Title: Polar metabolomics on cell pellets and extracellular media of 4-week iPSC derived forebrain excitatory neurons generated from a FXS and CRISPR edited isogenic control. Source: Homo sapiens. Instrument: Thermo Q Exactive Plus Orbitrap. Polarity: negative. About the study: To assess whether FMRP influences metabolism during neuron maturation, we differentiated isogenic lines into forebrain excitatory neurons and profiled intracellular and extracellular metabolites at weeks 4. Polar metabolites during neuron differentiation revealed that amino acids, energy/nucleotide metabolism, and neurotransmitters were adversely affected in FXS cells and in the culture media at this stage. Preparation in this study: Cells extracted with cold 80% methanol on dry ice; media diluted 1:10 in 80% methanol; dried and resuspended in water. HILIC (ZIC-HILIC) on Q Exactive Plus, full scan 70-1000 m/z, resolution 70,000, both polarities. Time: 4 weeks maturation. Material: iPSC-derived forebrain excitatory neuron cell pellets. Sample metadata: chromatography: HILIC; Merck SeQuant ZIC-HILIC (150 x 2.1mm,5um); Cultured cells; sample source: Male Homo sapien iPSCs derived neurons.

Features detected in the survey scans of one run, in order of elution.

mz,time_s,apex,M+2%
277.033,574,3.8e5,-
412.870,574,1.8e5,-
317.058,574,1.7e5,-
225.061,574,1.6e5,-
203.057,574,1.0e5,-
78.955,574,1.0e5,-
534.805,574,8.5e4,-
285.019,574,8.0e4,-
321.064,574,2.4e5,-
236.903,575,6.4e5,-
136.051,575,6.4e5,-
170.996,575,2.5e5,-
297.153,575,2.4e5,3
409.146,575,2.0e5,-
160.062,575,1.4e5,-
394.847,575,1.2e5,-
299.015,575,1.2e5,-
665.182,575,1.0e5,6
395.130,575,9.4e4,-
135.011,575,9.1e4,-
276.980,575,9.1e4,-
325.185,577,4.1e5,-
319.037,577,2.2e5,-
423.162,577,2.1e5,-
196.894,577,1.3e5,-
199.001,577,1.2e5,-
454.839,577,9.1e4,-
437.177,577,9.1e4,-
434.865,577,1.2e5,-
198.917,578,1.6e5,-
141.018,578,1.4e5,-
255.913,578,8.5e4,-
387.010,578,8.2e4,-
445.054,580,4.6e5,-
289.033,580,3.6e5,-
312.978,582,1.7e5,-
356.862,582,9.5e4,-
293.990,585,1.7e5,-
135.034,585,9.1e4,-
135.023,585,8.4e4,-
196.012,587,5.7e5,-
423.023,587,4.5e5,-
152.985,587,3.0e5,-
391.967,587,1.4e5,-
422.027,587,1.1e5,-
155.035,587,9.0e4,-
560.141,588,2.3e5,-
346.948,588,1.1e5,-
566.052,588,1.0e5,-
226.073,588,8.9e4,-
328.938,588,1.9e5,-
184.001,590,2.5e5,-
263.476,590,2.5e5,-
565.049,590,6.1e5,-
527.958,592,4.1e5,-
545.969,592,9.2e4,-
402.995,594,1.5e5,-
137.034,594,1.1e5,-
625.948,594,1.0e5,-
189.051,597,2.6e5,-
362.051,597,9.7e4,-
317.099,598,1.1e5,-
314.881,600,2.1e5,-
241.012,600,2.3e5,-
259.023,601,2.5e5,-
184.985,601,9.5e4,-
336.888,603,1.5e5,-
134.046,604,4.8e5,-
425.081,607,3.7e5,-
402.065,607,2.9e5,-
94.003,607,1.2e5,-
104.024,607,8.6e4,-
96.008,608,2.9e5,-
615.261,609,1.7e5,7
429.088,609,1.5e5,10
461.028,610,2.7e5,-
443.017,610,2.3e5,25
325.066,610,2.0e5,-
629.276,610,1.6e5,9
183.067,610,1.3e5,-
120.019,610,1.1e5,-
146.054,610,9.9e4,-
135.067,610,9.5e4,-
169.051,610,8.5e4,-
135.019,610,8.3e4,-
158.035,610,8.3e4,-
108.019,611,3.0e5,-
146.045,611,2.0e5,-
607.175,611,1.5e5,6
423.043,611,1.5e5,-
188.057,611,1.3e5,-
200.057,611,1.2e5,-
151.037,611,1.2e5,-
160.062,611,1.0e5,-
241.084,611,9.5e4,-
162.078,611,9.5e4,-
117.020,611,9.4e4,-
151.062,611,8.4e4,-
211.073,611,8.2e4,-
107.037,611,8.1e4,-
237.089,611,8.1e4,-
209.030,613,2.3e5,-
149.008,614,2.1e5,-
158.046,616,1.3e5,-
271.058,620,4.8e5,-
252.925,620,2.4e5,-
228.089,620,1.3e5,-
168.980,622,2.5e5,-
247.057,622,9.4e4,-
174.946,623,5.8e5,-
234.914,623,1.8e5,-
118.950,623,1.5e5,-
238.910,623,1.2e5,-
136.961,623,1.2e5,-
312.892,624,1.1e5,-
338.067,626,2.5e5,5
288.084,626,9.8e4,-
321.131,626,8.2e4,-
187.024,627,1.4e5,-
143.034,629,1.1e5,-
236.023,630,3.2e5,-
165.040,632,2.8e5,-
210.972,632,1.0e5,-
166.974,632,9.3e4,-
176.941,632,9.0e4,-
288.950,633,1.9e5,-
254.991,633,8.0e4,-
237.089,635,9.1e4,-
203.057,635,8.2e4,-
160.062,635,8.1e4,-
136.051,638,5.8e5,-
246.062,638,3.1e5,-
93.008,638,2.4e5,-
146.035,638,2.1e5,-
173.046,638,2.1e5,-
164.046,638,1.5e5,-
174.067,638,1.5e5,-
225.089,638,1.4e5,-
228.051,638,1.3e5,-
117.020,638,1.2e5,-
94.003,638,1.2e5,-
178.061,638,1.1e5,-
174.078,638,1.0e5,-
199.062,638,1.0e5,-
132.019,638,9.8e4,-
205.073,638,9.6e4,-
158.072,638,9.3e4,-
158.035,638,9.2e4,-
275.089,639,1.8e5,-
243.062,639,8.1e4,-
655.111,639,1.2e5,9
610.114,640,1.2e5,-
633.128,642,5.2e5,9
667.066,642,2.3e5,57
709.116,643,1.5e5,-
731.103,643,9.3e4,-
306.067,643,8.5e4,-
229.046,645,5.4e5,-
174.937,645,1.5e5,-
194.936,645,1.2e5,-
138.970,646,4.5e5,-
98.955,646,1.2e5,-
118.941,646,9.2e4,-
216.919,648,1.1e5,-
80.964,649,4.0e5,-
482.962,649,2.4e5,-
173.008,654,6.4e5,-
129.018,654,4.6e5,-
372.971,654,8.3e4,-
294.994,655,1.9e5,2
131.035,656,4.7e5,-
136.051,656,4.5e5,-
114.018,658,1.4e5,-
175.024,661,1.4e5,-
136.949,665,1.5e5,-
260.893,665,7.9e4,-
238.910,667,9.8e4,-
114.018,668,9.9e4,-
136.051,671,4.1e5,-
354.044,674,1.8e5,-
272.089,674,1.3e5,6
226.073,675,9.1e4,-
123.030,675,8.5e4,-
253.085,675,8.3e4,-
149.054,675,8.3e4,-
115.029,675,8.1e4,-
94.003,677,1.1e5,-
176.046,677,1.0e5,-
76.003,677,8.4e4,-
158.943,678,1.7e5,-
176.941,678,1.3e5,-
170.046,687,1.1e5,-
218.068,687,1.0e5,-
175.062,688,7.0e5,-
150.066,688,6.6e5,-
81.044,688,6.5e5,-
90.008,688,6.2e5,-
107.024,688,6.0e5,-
147.067,688,6.0e5,-
124.051,688,5.7e5,-
186.078,688,5.7e5,-
162.066,688,5.6e5,-
189.078,688,5.4e5,-
82.040,688,5.2e5,-
93.008,688,5.1e5,-
108.019,688,5.1e5,-
110.035,688,5.0e5,-
149.046,688,4.4e5,-
187.062,688,4.4e5,-
172.062,688,4.4e5,-
144.056,688,4.2e5,-
177.077,688,4.1e5,-
160.051,688,4.1e5,-
119.024,688,3.9e5,-
173.046,688,3.9e5,-
137.035,688,3.9e5,-
198.078,688,3.9e5,-
146.071,688,3.8e5,-
202.073,688,3.8e5,-
116.024,688,3.6e5,-
125.035,688,3.5e5,-
173.083,688,3.5e5,-
138.066,688,3.4e5,-
133.040,688,3.4e5,-
111.019,688,3.3e5,-
146.035,688,3.2e5,-
190.073,688,3.1e5,-
216.089,688,3.1e5,-
184.062,688,2.9e5,-
214.073,688,2.9e5,-
201.078,688,2.8e5,-
166.061,688,2.7e5,-
152.046,688,2.6e5,-
164.046,688,2.6e5,-
185.082,688,2.6e5,-
135.055,688,2.5e5,-
123.019,688,2.5e5,-
183.067,688,2.4e5,-
139.050,688,2.4e5,-
96.055,688,2.4e5,-
134.071,688,2.4e5,-
150.030,688,2.3e5,-
158.046,688,2.3e5,-
108.056,688,2.3e5,-
178.061,688,2.3e5,-
228.089,688,2.2e5,-
174.067,688,2.2e5,-
210.078,688,2.2e5,-
161.082,688,2.2e5,-
188.057,688,2.0e5,-
225.089,688,2.0e5,-
89.013,688,2.0e5,-
120.019,688,2.0e5,-
160.062,688,2.0e5,-
151.050,688,1.9e5,-
135.030,688,1.9e5,-
174.078,688,1.9e5,-
212.094,688,1.9e5,-
191.057,688,1.9e5,-
196.062,688,1.9e5,-
205.073,688,1.9e5,-
191.093,688,1.9e5,-
203.093,688,1.9e5,-
200.094,688,1.9e5,-
114.018,688,1.8e5,-
140.046,688,1.8e5,-
135.067,688,1.8e5,-
119.060,688,1.8e5,-
138.030,688,1.8e5,-
156.056,688,1.7e5,-
164.082,688,1.7e5,-
142.040,688,1.7e5,-
158.035,688,1.7e5,-
241.084,688,1.6e5,-
165.077,688,1.6e5,-
158.072,688,1.6e5,-
200.057,688,1.6e5,-
213.089,688,1.6e5,-
162.078,688,1.6e5,-
199.073,688,1.6e5,-
204.089,688,1.6e5,-
176.046,688,1.5e5,-
199.062,688,1.5e5,-
151.062,688,1.5e5,-
94.003,688,1.4e5,-
230.105,688,1.4e5,-
137.046,688,1.4e5,-
159.031,688,1.4e5,-
135.019,688,1.4e5,-
229.084,688,1.4e5,-
169.051,688,1.4e5,-
98.035,688,1.4e5,-
176.057,688,1.4e5,-
213.078,688,1.3e5,-
226.073,688,1.3e5,-
172.051,688,1.3e5,-
255.100,688,1.3e5,-
149.035,688,1.3e5,-
203.057,688,1.3e5,-
243.100,688,1.3e5,-
217.073,688,1.3e5,-
237.089,688,1.3e5,-
104.024,688,1.2e5,-
211.073,688,1.2e5,-
188.094,688,1.2e5,-
115.029,688,1.2e5,-
177.041,688,1.2e5,-
155.035,688,1.1e5,-
232.084,688,1.1e5,-
185.046,688,1.1e5,-
240.089,688,1.1e5,-
242.105,688,1.1e5,-
190.062,688,1.1e5,-
182.047,688,1.1e5,-
176.082,688,1.1e5,-
189.041,688,1.1e5,-
244.084,688,1.0e5,-
201.089,688,1.0e5,-
267.100,688,1.0e5,-
239.105,688,1.0e5,-
246.100,688,1.0e5,-
162.030,688,1.0e5,-
94.040,688,1.0e5,-
180.077,688,9.8e4,-
219.088,688,9.8e4,-
117.045,688,9.7e4,-
84.019,688,9.6e4,-
197.083,688,9.6e4,-
187.073,688,9.4e4,-
220.084,688,9.4e4,-
79.029,688,9.2e4,-
215.093,688,9.0e4,-
227.105,688,8.8e4,-
141.066,688,8.7e4,-
224.094,688,8.5e4,-
93.045,688,8.5e4,-
253.085,688,8.4e4,-
115.014,688,8.2e4,-
230.068,688,8.2e4,-
218.104,688,8.2e4,-
167.057,688,8.1e4,-
223.074,688,8.1e4,-
126.019,688,8.0e4,-
125.071,688,7.9e4,-
257.116,688,7.9e4,-
131.082,690,4.7e5,-
304.061,691,2.2e5,2
74.992,693,1.7e5,-
104.024,699,9.4e4,-
136.051,700,5.9e5,-
242.873,700,2.4e5,-
162.893,700,1.1e5,-
238.870,702,4.0e5,-
234.872,702,3.8e5,-
240.871,703,6.0e5,-
239.871,703,2.4e5,-
236.870,703,2.3e5,-
136.051,705,4.5e5,-
237.871,705,4.2e5,-
74.992,705,1.8e5,-
316.848,705,1.0e5,-
318.849,706,9.9e4,-
121.028,710,4.0e5,-
208.934,710,9.4e4,-
146.054,718,1.2e5,-
188.057,719,1.8e5,-
147.030,719,1.0e5,-
203.057,719,1.0e5,-
177.041,719,1.0e5,-
218.068,719,8.3e4,-
169.051,720,1.0e5,-
172.051,720,1.0e5,-
162.030,720,9.6e4,-
132.019,722,1.2e5,-
228.932,723,1.0e5,-
224.916,725,1.1e5,-
185.046,725,8.9e4,-
120.019,726,2.2e5,-
228.089,726,2.0e5,-
158.046,726,1.9e5,-
225.089,726,1.8e5,-
199.062,726,1.6e5,-
147.030,726,1.4e5,-
158.035,726,1.4e5,-
232.084,726,1.3e5,-
174.078,726,1.3e5,-
211.073,726,1.3e5,-
243.100,726,1.2e5,-
199.073,726,1.2e5,-
241.084,726,1.1e5,-
226.073,726,1.0e5,-
115.029,726,1.0e5,-
149.035,726,9.9e4,-
137.046,726,9.8e4,-
188.094,726,9.6e4,-
255.100,726,9.4e4,-
229.084,726,9.3e4,-
190.062,726,9.0e4,-
117.045,726,8.9e4,-
123.030,726,8.9e4,-
